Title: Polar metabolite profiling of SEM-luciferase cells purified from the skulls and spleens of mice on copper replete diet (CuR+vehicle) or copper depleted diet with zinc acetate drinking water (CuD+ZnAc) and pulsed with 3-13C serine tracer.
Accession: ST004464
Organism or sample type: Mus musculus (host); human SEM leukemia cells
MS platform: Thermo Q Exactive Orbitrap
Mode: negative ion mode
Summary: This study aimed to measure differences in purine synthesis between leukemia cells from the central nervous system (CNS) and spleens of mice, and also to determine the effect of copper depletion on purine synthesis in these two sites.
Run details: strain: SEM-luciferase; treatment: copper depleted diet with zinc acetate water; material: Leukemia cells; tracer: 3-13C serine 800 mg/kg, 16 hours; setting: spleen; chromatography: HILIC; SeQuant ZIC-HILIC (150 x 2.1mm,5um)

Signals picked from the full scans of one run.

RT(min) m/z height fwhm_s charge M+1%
9.72 243.051 2.7e5 10 - -
9.72 155.035 2.3e5 5 - -
9.72 154.948 1.9e5 8 - -
9.72 278.999 1.5e5 7 - -
9.74 85.004 4.0e5 21 - -
9.74 337.332 2.2e5 16 - -
9.74 603.992 1.9e5 10 - -
9.74 153.986 1.7e5 10 - -
9.74 203.057 1.4e5 10 - -
9.76 319.032 2.6e5 12 - -
9.76 379.967 2.6e5 22 - -
9.76 335.049 2.4e5 6 - -
9.76 156.013 2.4e5 19 - -
9.76 107.996 1.7e5 10 - -
9.76 333.048 1.2e5 5 - -
9.78 285.026 3.3e5 26 - -
9.78 260.993 3.0e5 27 - -
9.78 244.971 2.2e5 13 - -
9.80 533.207 2.3e5 7 - -
9.80 269.132 2.1e5 10 - -
9.80 128.010 1.8e5 9 - -
9.82 326.975 5.4e5 13 - -
9.82 111.995 2.0e5 10 - -
9.82 124.004 1.7e5 15 - -
9.84 424.027 1.1e6 21 - -
9.84 310.980 4.8e5 17 - -
9.84 557.082 2.8e5 22 - -
9.84 100.004 2.4e5 40 - -
9.84 143.035 1.9e5 9 - -
9.84 331.049 1.3e5 7 - -
9.86 304.992 4.9e5 13 - -
9.86 424.951 3.1e5 12 - -
9.86 203.020 3.1e5 71 - -
9.86 174.963 2.9e5 38 - -
9.86 245.007 2.8e5 9 - -
9.86 171.103 2.1e5 51 - -
9.86 177.020 2.0e5 20 - -
9.86 259.971 1.4e5 7 - -
9.87 237.989 6.0e5 10 - -
9.87 266.989 2.9e5 15 - -
9.87 180.031 2.2e5 16 - -
9.87 171.067 2.2e5 36 - -
9.89 288.997 1.8e6 14 - -
9.89 103.004 1.6e6 19 - -
9.89 197.978 9.9e5 15 - -
9.89 307.008 7.4e5 13 - -
9.89 183.013 4.3e5 38 - -
9.89 408.957 3.5e5 10 - -
9.89 241.036 2.9e5 48 - -
9.89 129.024 2.5e5 6 - -
9.89 139.023 2.0e5 16 - -
9.89 157.087 1.8e5 15 - -
9.89 236.903 1.5e5 13 - -
9.91 294.984 5.1e5 27 - -
9.91 521.060 5.0e5 22 - -
9.91 407.084 4.6e5 44 - -
9.91 230.968 3.9e5 16 - -
9.91 248.979 2.9e5 20 - -
9.91 335.977 2.8e5 26 - -
9.91 279.073 2.6e5 13 - -
9.91 493.065 2.5e5 41 - -
9.91 580.957 2.1e5 14 - -
9.91 219.015 2.1e5 22 - -
9.91 279.940 2.0e5 9 - -
9.91 243.063 1.9e5 19 - -
9.91 193.015 1.7e5 22 - -
9.91 130.051 1.7e5 15 - -
9.93 216.929 2.3e6 19 - -
9.93 277.944 1.6e6 19 - -
9.93 118.952 1.2e6 27 - -
9.93 136.994 1.0e6 94 - -
9.93 292.924 7.6e5 13 - -
9.93 198.918 7.0e5 17 - -
9.93 273.002 6.9e5 17 - -
9.93 132.947 5.5e5 17 - -
9.93 136.962 4.1e5 23 - -
9.93 333.019 3.8e5 36 - -
9.93 336.888 3.8e5 9 - -
9.93 541.086 3.5e5 13 - -
9.93 254.914 3.0e5 26 - -
9.93 511.076 2.9e5 23 - -
9.93 422.076 2.8e5 13 - -
9.93 532.842 2.8e5 21 - -
9.93 287.042 2.8e5 34 - -
9.93 537.055 2.6e5 14 - -
9.93 555.067 2.4e5 15 - -
9.93 314.994 2.3e5 7 - -
9.93 134.944 2.3e5 10 - -
9.93 421.041 2.2e5 14 - -
9.93 151.040 1.6e5 21 - -
9.93 504.069 1.5e5 8 - -
9.95 492.944 2.2e6 17 1 17
9.95 393.013 1.8e6 16 1 14
9.95 314.906 1.4e6 16 - -
9.95 174.947 9.2e5 21 - -
9.95 412.883 8.9e5 15 - -
9.95 178.993 5.3e5 106 - -
9.95 154.004 4.6e5 12 - -
9.95 161.046 4.6e5 24 - -
9.95 304.983 3.3e5 9 - -
9.95 463.074 3.2e5 15 - -
9.95 197.913 2.7e5 23 - -
9.95 434.866 2.7e5 23 - -
9.95 155.035 2.7e5 22 - -
9.95 167.035 2.5e5 17 - -
9.95 198.064 2.4e5 34 - -
9.95 224.057 2.2e5 50 - -
9.95 299.881 2.0e5 8 - -
9.95 227.021 1.8e5 20 - -
9.95 375.058 1.7e5 9 - -
9.97 395.029 1.7e6 14 1 15
9.97 98.974 5.5e5 16 - -
9.97 394.032 3.9e5 13 - -
9.97 136.950 2.9e5 9 - -
9.97 334.880 2.3e5 17 - -
9.97 135.045 1.7e5 19 - -
9.99 158.926 5.0e5 14 - -
9.99 163.077 3.0e5 16 - -
9.99 365.055 2.0e5 10 - -
9.99 296.983 1.7e5 12 - -
9.99 426.071 1.6e5 15 - -
9.99 381.971 1.4e5 14 - -
10.01 197.979 1.1e6 9 - -
10.01 361.023 1.0e6 16 - -
10.01 270.987 6.7e5 22 - -
10.01 392.017 5.5e5 12 - -
10.01 362.043 2.4e5 22 - -
10.01 512.824 2.2e5 14 - -
10.01 278.948 1.9e5 9 - -
10.01 101.061 1.7e5 5 - -
10.01 164.989 1.7e5 10 - -
10.01 291.084 1.6e5 10 - -
10.03 179.056 1.6e6 17 - -
10.03 376.022 9.3e5 13 - -
10.03 198.004 3.4e5 9 - -
10.03 214.985 2.5e5 45 - -
10.03 142.015 2.0e5 21 - -
10.05 177.004 1.1e6 15 - -
10.05 197.974 4.3e5 17 - -
10.05 360.027 3.5e5 9 - -
10.05 235.046 3.4e5 44 - -
10.05 309.047 3.0e5 27 - -
10.05 348.027 2.9e5 19 - -
10.05 189.005 2.3e5 28 - -
10.05 143.072 2.0e5 26 - -
10.05 376.042 1.9e5 26 - -
10.05 249.026 1.7e5 8 - -
10.05 392.050 1.6e5 17 - -
10.05 157.051 1.5e5 9 - -
10.05 369.033 1.5e5 9 - -
10.07 303.037 2.0e6 22 - -
10.07 337.042 9.0e5 21 - -
10.07 349.023 7.2e5 22 - -
10.07 259.046 7.0e5 19 - -
10.07 333.028 6.4e5 12 - -
10.07 319.012 3.1e5 9 - -
10.07 171.997 2.9e5 12 - -
10.07 372.027 2.4e5 17 - -
10.07 273.026 2.3e5 26 - -
10.07 265.148 2.3e5 94 - -
10.07 281.249 2.3e5 70 - -
10.09 137.028 3.5e5 10 - -
10.09 119.017 3.2e5 12 - -
10.09 187.062 3.1e5 31 - -
10.09 211.025 1.5e5 19 - -
10.09 144.002 1.3e5 8 - -
10.11 185.010 5.0e5 47 - -
10.11 349.042 4.1e5 22 - -
10.11 499.202 3.6e5 22 - -
10.11 317.033 3.3e5 17 - -
10.11 359.008 2.2e5 13 - -
10.11 382.966 2.0e5 27 - -
10.11 406.045 1.4e5 10 - -
10.11 219.015 1.3e5 7 - -
10.13 261.073 2.0e5 31 - -
10.13 481.065 1.8e5 17 - -
10.13 336.889 1.7e5 6 - -
10.13 182.994 1.4e5 10 - -
10.15 172.002 4.3e5 26 - -
10.15 301.021 4.0e5 15 - -
10.15 307.031 3.5e5 12 - -
10.15 190.012 3.0e5 16 - -
10.15 200.998 1.9e5 20 - -
10.17 366.041 1.2e6 22 1 19
10.17 568.984 1.1e6 20 1 27
10.17 445.055 8.7e5 12 - -
10.17 373.023 7.6e5 16 - -
10.17 396.972 6.2e5 20 - -
10.17 96.009 3.7e5 75 - -
10.17 292.969 2.7e5 16 - -
10.17 304.040 2.4e5 26 - -
10.17 199.025 2.4e5 34 - -
10.17 381.105 2.2e5 23 - -
10.17 351.058 2.2e5 16 - -
10.17 185.082 2.1e5 10 - -
10.17 281.052 1.9e5 17 - -
10.17 349.060 1.5e5 6 - -
10.18 197.979 1.0e6 8 - -
10.18 347.027 4.7e5 16 - -
10.18 213.041 4.2e5 13 - -
